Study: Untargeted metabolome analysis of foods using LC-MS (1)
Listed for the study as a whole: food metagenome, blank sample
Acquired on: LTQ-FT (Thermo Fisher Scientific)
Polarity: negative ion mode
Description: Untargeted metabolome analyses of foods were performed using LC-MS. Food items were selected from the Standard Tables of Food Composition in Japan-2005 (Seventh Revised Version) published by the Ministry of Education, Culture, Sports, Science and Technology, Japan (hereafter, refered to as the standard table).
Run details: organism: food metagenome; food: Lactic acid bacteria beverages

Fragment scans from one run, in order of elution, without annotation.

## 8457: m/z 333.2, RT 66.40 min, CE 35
315.2 100% / 314.3 8% / 297.3 11% / 289.1 6% / 287.1 5% / 271.2 14% /
255.3 14%

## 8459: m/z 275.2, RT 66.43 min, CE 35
257.2 100%

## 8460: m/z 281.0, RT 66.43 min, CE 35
265.1 55% / 263.9 13% / 263.0 100% / 262.4 13% / 252.6 13% / 237.1 79% /
235.0 87% / 221.1 8% / 215.2 14% / 209.0 14% / 207.0 9% / 203.1 7% /
197.3 9% / 195.2 9% / 191.2 12% / 130.8 39% / 113.0 7% / 97.1 7%

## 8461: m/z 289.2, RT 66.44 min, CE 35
271.2 100%

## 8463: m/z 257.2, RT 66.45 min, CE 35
241.2 75% / 239.2 100% / 221.2 11% / 213.2 93% / 211.1 9% / 197.2 11% /
92.8 5%

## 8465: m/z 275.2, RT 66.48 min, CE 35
257.2 100%

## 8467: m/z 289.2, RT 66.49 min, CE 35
271.2 100%

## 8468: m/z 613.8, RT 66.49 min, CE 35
604.9 31% / 595.1 85% / 593.3 37% / 591.2 49% / 590.5 37% / 582.9 69% /
578.1 75% / 577.2 33% / 567.9 37% / 567.1 65% / 552.5 35% / 549.9 60% /
542.4 28% / 523.5 53% / 516.8 45% / 511.3 38% / 494.5 100% / 454.2 42%

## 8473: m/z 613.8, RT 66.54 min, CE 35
604.2 49% / 596.3 29% / 595.4 27% / 591.9 34% / 586.2 21% / 568.3 100% /
567.0 89% / 553.2 22% / 540.9 33% / 507.5 28% / 493.1 19% / 470.5 36% /
454.4 37% / 413.2 50% / 387.1 26% / 355.1 32% / 243.9 33% / 224.9 25%

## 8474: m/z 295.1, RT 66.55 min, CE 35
279.6 17% / 277.1 100% / 257.9 13% / 253.0 12% / 251.8 16% / 251.1 77% /
237.0 19% / 235.1 53% / 223.1 10% / 217.0 11% / 169.0 11% / 161.0 49% /
143.0 18% / 130.5 20% / 117.1 10% / 113.0 34% / 100.8 22% / 96.9 16%

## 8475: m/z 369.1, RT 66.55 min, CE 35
351.1 50% / 341.2 9% / 325.2 6% / 323.2 100% / 185.0 6%

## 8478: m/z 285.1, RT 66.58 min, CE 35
268.1 10% / 267.1 100% / 241.1 20% / 239.4 5% / 225.1 4% / 220.9 5%

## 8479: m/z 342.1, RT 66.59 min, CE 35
326.4 10% / 325.2 23% / 324.4 50% / 323.3 100% / 298.3 9% / 297.3 16% /
296.2 30% / 283.4 14% / 282.0 11% / 235.2 10% / 227.3 11% / 199.1 15% /
180.0 44% / 179.0 41% / 161.0 13% / 143.1 10% / 112.9 14% / 101.9 19%

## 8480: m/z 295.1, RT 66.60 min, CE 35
279.0 14% / 277.2 100% / 260.0 20% / 251.5 32% / 250.8 26% / 249.0 19% /
239.2 12% / 237.3 24% / 234.9 36% / 204.9 22% / 186.9 16% / 161.0 80% /
149.0 21% / 145.3 14% / 142.9 80% / 132.0 13% / 112.9 20% / 101.0 15%

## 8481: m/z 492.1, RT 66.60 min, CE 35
473.8 11% / 457.1 5% / 456.3 100% / 455.4 16% / 454.2 42% / 445.5 12% /
396.0 5%

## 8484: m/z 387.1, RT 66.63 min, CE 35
369.2 22% / 341.2 100% / 307.3 44%

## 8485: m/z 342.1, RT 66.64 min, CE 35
325.3 7% / 324.2 26% / 323.3 100% / 306.1 9% / 298.3 13% / 296.1 6% /
284.2 5% / 281.9 4% / 259.6 4% / 213.0 5% / 199.1 11% / 180.0 21% /
179.0 27% / 144.0 5% / 119.0 9% / 113.9 6%

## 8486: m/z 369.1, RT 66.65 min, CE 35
351.3 39% / 350.4 14% / 333.0 6% / 325.5 6% / 324.2 5% / 323.2 100% /
297.3 4%

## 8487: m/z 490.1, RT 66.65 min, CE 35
482.9 5% / 475.0 5% / 474.0 5% / 457.7 10% / 456.4 100% / 455.3 28% /
454.2 38% / 445.4 12%

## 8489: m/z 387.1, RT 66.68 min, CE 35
369.2 13% / 368.3 5% / 351.3 5% / 343.3 5% / 341.2 100% / 307.3 63%

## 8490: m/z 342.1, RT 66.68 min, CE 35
327.1 9% / 326.2 24% / 325.3 23% / 324.4 61% / 323.4 100% / 309.5 11% /
306.1 8% / 298.1 27% / 297.3 8% / 281.0 10% / 265.0 8% / 183.3 11% /
179.9 47% / 178.9 41% / 143.1 10% / 124.8 11% / 118.8 10% / 112.9 20%

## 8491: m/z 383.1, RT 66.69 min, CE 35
365.4 22% / 363.2 5% / 347.2 7% / 341.2 100% / 339.3 11% / 337.2 12% /
325.4 6% / 323.2 49% / 311.1 6% / 303.3 4% / 210.1 6% / 179.0 6% /
160.0 4%

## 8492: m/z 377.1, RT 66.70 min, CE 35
359.3 40% / 358.3 13% / 342.1 7% / 341.2 100% / 335.2 5% / 333.2 4% /
331.0 5% / 297.0 5% / 215.2 8% / 197.0 5% / 160.9 5%

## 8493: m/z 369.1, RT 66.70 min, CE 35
351.2 31% / 350.3 7% / 340.9 10% / 324.9 17% / 323.1 100% / 307.3 8% /
275.2 5%

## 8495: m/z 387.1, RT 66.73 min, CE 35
369.4 13% / 351.4 7% / 341.2 100% / 307.3 62%

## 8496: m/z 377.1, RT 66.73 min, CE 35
359.3 28% / 358.4 11% / 341.2 100% / 332.2 4% / 331.1 8% / 214.9 8% /
161.0 12%

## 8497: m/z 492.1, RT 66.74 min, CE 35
492.1 5% / 474.6 4% / 473.7 14% / 457.2 11% / 456.2 100% / 455.2 30% /
454.2 71% / 446.4 25% / 445.5 19% / 432.4 6% / 359.2 4%

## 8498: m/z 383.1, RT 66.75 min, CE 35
365.2 32% / 341.2 100% / 339.4 10% / 337.1 11% / 323.2 46% / 292.9 8%

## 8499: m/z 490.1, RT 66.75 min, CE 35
472.0 12% / 455.3 5% / 454.3 100% / 453.6 5% / 452.3 6% / 444.2 12% /
443.1 5%

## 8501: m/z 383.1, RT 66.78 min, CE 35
365.3 10% / 364.6 6% / 355.4 6% / 347.1 5% / 341.1 100% / 339.5 13% /
323.2 46% / 293.0 14% / 221.2 5%

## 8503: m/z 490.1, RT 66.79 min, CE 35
472.1 7% / 454.3 100% / 446.4 4%

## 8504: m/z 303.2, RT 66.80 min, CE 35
285.3 100% / 268.1 4% / 259.1 6%

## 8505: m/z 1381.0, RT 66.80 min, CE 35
1238.3 100% / 1158.8 75%

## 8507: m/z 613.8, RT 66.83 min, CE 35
605.1 48% / 596.1 20% / 595.3 100% / 578.7 28% / 576.2 34% / 559.6 35% /
554.0 20% / 552.3 43% / 543.5 34% / 516.9 35% / 509.3 21% / 488.1 32% /
462.3 45% / 457.2 35% / 454.9 19% / 404.2 51% / 389.4 27% / 271.2 20%

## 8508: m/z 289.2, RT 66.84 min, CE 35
271.2 100%

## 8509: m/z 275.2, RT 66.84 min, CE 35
257.3 100% / 231.2 5%

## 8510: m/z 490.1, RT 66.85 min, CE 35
472.0 9% / 455.4 5% / 454.2 100% / 444.7 6% / 443.7 9% / 417.8 6%

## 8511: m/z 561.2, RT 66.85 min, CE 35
543.0 100% / 541.3 15% / 525.4 37% / 523.4 25% / 522.6 29% / 517.2 18% /
514.7 23% / 507.7 6% / 502.4 12% / 501.1 19% / 497.1 12% / 477.9 12% /
455.0 8% / 453.9 26% / 399.2 27% / 363.2 12% / 289.2 6% / 198.8 8%

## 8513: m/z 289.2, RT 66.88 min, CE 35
271.2 100%

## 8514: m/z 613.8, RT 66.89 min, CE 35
595.3 54% / 581.7 28% / 577.5 94% / 575.1 38% / 570.3 44% / 568.3 22% /
567.5 80% / 553.3 28% / 544.4 21% / 533.3 28% / 531.7 41% / 523.7 100% /
515.4 49% / 481.4 23% / 439.0 34% / 373.6 22% / 343.1 30% / 269.1 18%

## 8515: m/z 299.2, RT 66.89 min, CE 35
283.0 5% / 281.3 100% / 263.1 25% / 255.3 44% / 254.6 7% / 253.2 35% /
239.2 6% / 238.3 4% / 237.2 49% / 227.1 6% / 225.2 8% / 219.2 10% /
203.1 8%

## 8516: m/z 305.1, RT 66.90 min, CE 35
288.4 13% / 287.3 42% / 286.3 100% / 277.1 14% / 275.3 8% / 270.0 8% /
269.0 43% / 261.5 14% / 259.1 28% / 251.3 10% / 245.0 20% / 215.2 21% /
209.0 42% / 188.2 8% / 187.0 8% / 179.1 21% / 177.0 9% / 124.8 7%

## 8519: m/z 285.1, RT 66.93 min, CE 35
285.4 4% / 280.9 7% / 269.2 10% / 268.2 6% / 267.2 100% / 257.2 10% /
255.3 6% / 248.7 4% / 241.3 46% / 225.1 6% / 223.5 9% / 215.2 5% /
199.0 4% / 165.1 6% / 143.0 4%

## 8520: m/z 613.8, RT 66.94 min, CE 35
597.4 23% / 596.0 23% / 595.1 98% / 593.2 16% / 589.6 100% / 578.5 35% /
577.7 54% / 564.8 55% / 553.0 29% / 552.2 26% / 525.6 56% / 495.6 18% /
403.6 33% / 380.2 19% / 329.1 19% / 327.1 25% / 295.1 18% / 254.9 86%

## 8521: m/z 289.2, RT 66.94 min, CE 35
273.2 6% / 271.2 100%

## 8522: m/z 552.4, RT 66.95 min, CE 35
533.8 37% / 517.0 20% / 516.0 100% / 514.2 41% / 507.1 15% / 506.5 18% /
505.8 76% / 462.2 11% / 460.0 23% / 459.0 12% / 456.1 55% / 430.2 13% /
367.3 14% / 350.3 19% / 294.9 13% / 221.7 20% / 203.8 21% / 179.7 13%

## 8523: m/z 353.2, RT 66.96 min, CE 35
337.2 29% / 335.2 100% / 317.1 8% / 309.2 9% / 307.2 10% / 278.9 7% /
259.3 6% / 242.9 7%

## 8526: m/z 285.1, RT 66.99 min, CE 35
270.1 10% / 269.2 13% / 268.3 5% / 267.1 100% / 249.2 8% / 247.9 6% /
241.2 31% / 240.1 6% / 223.1 11%

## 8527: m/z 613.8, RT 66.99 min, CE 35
598.7 26% / 595.8 49% / 594.9 21% / 585.4 18% / 573.8 30% / 569.8 100% /
568.2 47% / 567.0 53% / 563.1 31% / 537.1 19% / 527.8 33% / 526.9 23% /
525.3 76% / 517.9 26% / 517.1 40% / 417.1 21% / 317.5 76% / 307.9 21%

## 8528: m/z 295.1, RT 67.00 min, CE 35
277.2 100% / 259.9 16% / 259.1 24% / 253.4 32% / 252.0 22% / 251.2 78% /
249.3 20% / 235.1 44% / 233.1 22% / 217.1 15% / 169.1 17% / 161.0 65% /
143.0 18% / 131.1 14% / 127.0 28% / 114.8 28% / 113.0 69% / 100.8 14%

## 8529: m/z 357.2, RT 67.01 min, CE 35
341.4 17% / 339.4 100% / 321.1 9% / 313.1 8% / 311.1 11% / 299.3 6% /
277.0 5% / 271.4 4% / 200.9 6% / 185.1 5%

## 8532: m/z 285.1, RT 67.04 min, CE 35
269.2 14% / 268.0 18% / 267.1 100% / 255.1 5% / 241.2 24% / 239.3 9% /
223.4 13% / 222.7 5% / 200.7 6% / 195.0 6% / 143.0 5% / 122.9 4%

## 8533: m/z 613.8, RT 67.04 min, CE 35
612.2 25% / 596.1 40% / 595.5 55% / 575.4 20% / 570.3 28% / 567.2 100% /
545.0 18% / 541.3 16% / 538.1 18% / 535.1 25% / 525.8 19% / 521.4 16% /
481.3 28% / 468.0 17% / 402.4 16% / 389.4 24% / 373.8 21% / 315.1 39%

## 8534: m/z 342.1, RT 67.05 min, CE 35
327.2 6% / 325.3 48% / 324.4 53% / 323.3 100% / 305.5 12% / 298.0 15% /
297.3 13% / 282.0 7% / 281.2 8% / 199.1 9% / 183.0 15% / 179.9 20% /
179.0 20% / 144.1 8% / 142.9 10% / 131.0 13% / 119.9 12% / 113.0 8%

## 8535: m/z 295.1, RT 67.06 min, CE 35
293.1 10% / 277.1 100% / 267.3 15% / 253.3 12% / 251.2 19% / 249.1 30% /
239.4 10% / 234.9 17% / 224.9 11% / 217.2 10% / 143.0 37% / 139.0 11% /
133.1 12% / 127.1 31% / 115.0 14% / 100.9 14% / 97.0 10% / 84.7 8%

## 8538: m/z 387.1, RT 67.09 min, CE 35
369.3 15% / 368.4 4% / 343.2 4% / 341.2 100% / 307.3 13%

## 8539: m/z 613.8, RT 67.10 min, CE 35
603.9 56% / 596.6 100% / 595.9 36% / 588.8 26% / 577.5 71% / 576.2 53% /
567.4 33% / 555.4 27% / 545.3 26% / 522.9 82% / 518.2 24% / 510.8 29% /
425.4 33% / 415.3 25% / 397.2 22% / 331.2 63% / 271.4 37% / 217.9 33%

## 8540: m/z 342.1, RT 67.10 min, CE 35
325.9 9% / 325.1 8% / 324.3 24% / 323.4 100% / 306.4 13% / 305.2 10% /
301.3 9% / 297.9 25% / 221.9 4% / 203.2 6% / 180.0 22% / 179.1 38% /
170.9 9% / 148.9 4% / 144.1 6% / 143.3 5% / 119.0 7% / 112.7 8%

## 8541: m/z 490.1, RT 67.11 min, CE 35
474.1 6% / 457.3 4% / 456.3 100% / 455.3 9% / 454.2 42% / 445.8 18%

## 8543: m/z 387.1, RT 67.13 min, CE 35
369.3 9% / 350.9 5% / 341.1 100%

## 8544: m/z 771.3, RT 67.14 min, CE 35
753.4 10% / 725.1 100% / 724.5 15% / 605.2 4% / 563.2 8% / 521.4 44% /
479.4 7% / 473.6 5% / 454.5 5% / 440.2 7%

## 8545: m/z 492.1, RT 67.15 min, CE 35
474.2 8% / 457.2 8% / 456.3 100% / 455.3 27% / 454.3 41% / 447.0 7% /
445.6 13%

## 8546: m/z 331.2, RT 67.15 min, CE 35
313.3 100% / 311.4 5% / 295.2 26% / 185.1 7%

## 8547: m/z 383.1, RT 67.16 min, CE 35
365.2 36% / 364.1 7% / 349.5 4% / 341.2 100% / 339.2 16% / 336.9 4% /
323.1 40% / 311.2 5% / 293.2 4% / 281.1 4% / 239.1 7% / 160.8 5%

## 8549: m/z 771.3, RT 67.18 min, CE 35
725.1 100% / 563.5 4% / 521.3 28%

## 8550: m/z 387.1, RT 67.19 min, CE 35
369.2 16% / 368.3 5% / 351.3 5% / 341.2 100%

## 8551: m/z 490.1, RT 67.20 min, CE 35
454.2 100% / 444.0 9%

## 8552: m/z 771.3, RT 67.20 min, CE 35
771.3 7% / 754.8 10% / 753.5 9% / 726.0 100% / 725.0 33% / 712.1 10% /
676.5 5% / 654.5 20% / 606.0 5% / 600.8 9% / 564.5 7% / 562.9 11% /
522.4 30% / 521.4 9% / 474.4 9% / 442.2 7% / 292.0 6%

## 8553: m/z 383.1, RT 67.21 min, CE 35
365.1 11% / 347.7 6% / 347.0 5% / 341.2 100% / 339.5 11% / 337.3 13% /
323.1 38% / 321.2 5% / 257.9 7% / 203.1 5%

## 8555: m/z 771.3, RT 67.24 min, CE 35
725.0 100% / 563.2 7% / 521.3 58% / 479.3 13% / 429.4 4%

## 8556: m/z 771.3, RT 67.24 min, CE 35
754.1 6% / 736.6 8% / 726.5 34% / 725.8 100% / 698.5 7% / 636.4 5% /
628.2 5% / 522.5 44% / 521.5 33% / 480.6 12%

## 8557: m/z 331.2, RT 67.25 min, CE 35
313.4 100% / 295.2 28%

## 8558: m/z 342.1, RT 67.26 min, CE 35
326.1 8% / 325.2 29% / 324.2 50% / 323.2 100% / 315.1 13% / 306.2 14% /
299.2 7% / 297.2 20% / 286.3 8% / 284.1 7% / 282.4 7% / 199.0 7% /
180.0 19% / 179.1 47% / 161.9 8% / 118.8 9% / 113.1 17% / 102.2 8%

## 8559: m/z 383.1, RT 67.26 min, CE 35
365.3 12% / 364.3 8% / 341.2 100% / 339.1 6% / 337.1 15% / 323.2 30% /
293.2 4% / 221.0 5%
